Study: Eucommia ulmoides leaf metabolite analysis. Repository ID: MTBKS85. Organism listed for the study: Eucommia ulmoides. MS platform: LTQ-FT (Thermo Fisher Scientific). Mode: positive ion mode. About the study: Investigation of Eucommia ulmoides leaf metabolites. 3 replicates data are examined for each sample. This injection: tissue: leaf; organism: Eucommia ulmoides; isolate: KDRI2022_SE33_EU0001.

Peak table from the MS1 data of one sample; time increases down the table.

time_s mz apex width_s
2194 724.376 1.5e4 11
2196 503.210 5.7e4 13
2196 498.255 5.7e4 13
2198 481.228 2.6e4 14
2198 729.332 1.7e4 16
2199 539.597 1.3e4 31
2201 976.434 1.7e4 16
2203 377.042 3.7e4 14
2203 271.188 2.2e4 44
2203 236.184 2.0e4 43
2203 376.043 1.8e4 74
2203 456.281 1.8e4 24
2203 994.444 1.5e4 14
2205 379.039 2.4e4 15
2206 875.391 5.6e4 9
2206 870.435 5.4e4 9
2206 835.398 2.2e4 7
2206 817.387 1.6e4 9
2206 311.995 1.5e4 7
2206 870.384 1.5e4 9
2206 875.339 1.2e4 9
2208 907.417 1.4e4 13
2210 407.132 6.0e4 8
2210 902.461 1.4e4 18
2216 308.001 5.4e4 35
2216 765.215 1.4e4 39
2218 377.042 3.9e4 13
2218 376.035 3.2e4 34
2218 469.354 2.0e4 78
2218 607.216 1.4e4 8
2219 528.302 6.4e4 9
2219 483.220 5.0e4 8
2219 478.265 1.9e4 9
2219 461.239 1.8e4 11
2222 511.275 2.2e4 11
2222 269.805 1.3e4 85
2224 453.270 2.4e4 19
2224 815.290 2.0e4 15
2224 311.995 1.7e4 27
2224 455.134 1.6e4 19
2224 810.336 1.4e4 13
2227 540.613 1.6e4 61
2229 833.301 1.4e4 11
2231 659.401 2.0e4 10
2234 308.001 6.1e4 33
2234 891.385 4.8e4 10
2234 886.429 4.5e4 8
2234 609.272 3.7e4 375
2234 715.352 2.1e4 37
2234 710.397 2.0e4 32
2234 833.382 1.6e4 12
2237 623.305 2.2e4 13
2240 483.220 3.9e4 7
2240 478.265 3.6e4 9
2242 769.363 3.8e4 9
2242 975.480 1.6e4 11
2242 747.381 1.5e4 9
2242 970.523 1.4e4 11
2244 764.408 2.4e4 11
2244 359.740 1.6e4 85
2246 810.902 3.6e4 365
2246 271.188 1.8e4 37
2248 509.236 1.3e4 7
2249 506.296 3.8e4 9
2249 1080.518 1.9e4 20
2249 504.281 1.6e4 7
2249 453.270 1.5e4 11
2251 359.746 1.3e4 31
2251 269.806 1.3e4 50
2251 856.368 1.3e4 7
2253 539.607 1.7e4 43
2253 699.322 1.5e4 7
2255 459.128 2.2e4 7
2255 694.366 2.1e4 11
2255 1062.507 1.4e4 18
2258 829.384 2.7e4 9
2258 824.429 1.8e4 11
2260 538.265 1.5e4 10
2262 698.332 1.3e4 8
2264 697.309 3.3e4 8
2264 483.220 3.0e4 10
2264 692.354 2.9e4 8
2264 379.039 2.6e4 39
2264 478.265 2.1e4 10
2264 692.374 2.0e4 8
2264 477.285 1.9e4 8
2264 639.311 1.8e4 8
2264 657.348 1.8e4 6
2264 621.327 1.6e4 8
2264 1224.560 1.6e4 19
2264 811.376 1.4e4 72
2266 308.001 5.5e4 26
2266 729.332 3.3e4 10
2266 421.128 3.0e4 15
2266 671.365 2.2e4 10
2266 611.288 2.2e4 164
2266 236.184 1.9e4 50
2266 833.382 1.6e4 17
2266 724.377 1.5e4 14
2266 721.225 1.5e4 35
2266 311.995 1.4e4 8
2268 850.408 3.9e4 16
2268 729.356 2.1e4 10
2268 986.519 1.2e4 16
2270 855.364 3.3e4 14
2270 1096.513 2.2e4 19
2270 761.394 2.2e4 12
2270 671.328 1.9e4 23
2272 380.032 5.7e4 16
2272 469.354 2.2e4 51
2278 1078.503 2.1e4 32
2278 941.364 2.1e4 22
2278 937.412 1.8e4 24
2279 380.032 5.2e4 18
2279 379.039 2.5e4 13
2281 811.403 1.5e4 135
2283 539.601 1.4e4 86
2285 309.998 4.8e4 35
2286 709.241 1.8e4 12
2286 843.455 1.8e4 60
2286 840.424 1.3e4 9
2288 838.445 3.7e4 17
2288 377.042 3.6e4 27
2288 540.947 1.6e4 40
2288 785.397 1.5e4 19
2288 882.435 1.3e4 9
2290 843.400 4.0e4 9
2290 936.409 3.4e4 28
2290 919.383 2.0e4 15
2290 656.349 1.4e4 7
2290 803.408 1.4e4 11
2290 661.305 1.3e4 7
2298 713.323 6.3e4 12
2298 713.303 6.0e4 10
2298 309.998 5.0e4 6
2298 708.347 4.3e4 8
2298 365.154 3.6e4 8
2298 637.322 3.3e4 8
2298 493.280 2.3e4 13
2298 236.184 2.2e4 36
2298 356.659 1.9e4 10
2298 655.305 1.7e4 8
2298 511.290 1.3e4 13
2298 623.343 1.2e4 27
2300 745.363 7.3e4 13
2300 740.408 5.1e4 13
2300 708.369 3.8e4 14
2300 745.326 1.8e4 13
2300 745.349 1.7e4 13
2300 705.370 1.6e4 10
2300 740.371 1.4e4 13
2300 792.475 1.3e4 10
2300 583.312 1.3e4 14
2300 740.394 1.2e4 10
2302 641.315 3.2e4 12
2302 797.431 1.9e4 16
2302 459.129 1.9e4 8
2304 380.032 4.6e4 16
2304 715.352 2.5e4 8
2304 710.397 1.9e4 12
2306 1065.526 1.3e4 20
2308 311.995 1.6e4 71
2310 309.998 4.4e4 22
2310 1046.512 2.2e4 23
2310 697.341 1.8e4 35
2311 850.445 3.0e4 14
2311 855.400 2.7e4 14
2313 815.407 1.5e4 14
2317 695.326 3.9e4 26
2317 1064.523 2.2e4 22
2317 610.275 1.8e4 87
2317 692.386 1.4e4 38
2320 859.395 5.5e4 15
2320 610.260 2.2e4 455
2320 801.392 2.0e4 13
2320 639.338 2.0e4 19
2320 819.403 1.9e4 17
2320 854.422 1.8e4 17
2320 657.349 1.7e4 30
2320 854.390 1.6e4 15
2320 859.345 1.3e4 15
2320 859.378 1.2e4 15
2322 727.352 1.4e4 28
2322 1081.521 1.2e4 18
2324 1062.506 4.4e4 21
2324 761.358 3.8e4 14
2324 756.403 3.6e4 14
2324 1126.688 1.2e4 86
2327 637.321 1.4e4 20
2329 671.328 5.2e4 9
2329 724.364 4.5e4 9
2329 729.318 3.3e4 9
2329 724.341 3.0e4 9
2329 729.296 2.9e4 11
2329 689.338 1.4e4 9
2329 653.317 1.3e4 16
2331 813.426 4.3e4 15
2331 690.371 2.0e4 26
2331 699.321 1.3e4 17
2331 679.330 1.3e4 42
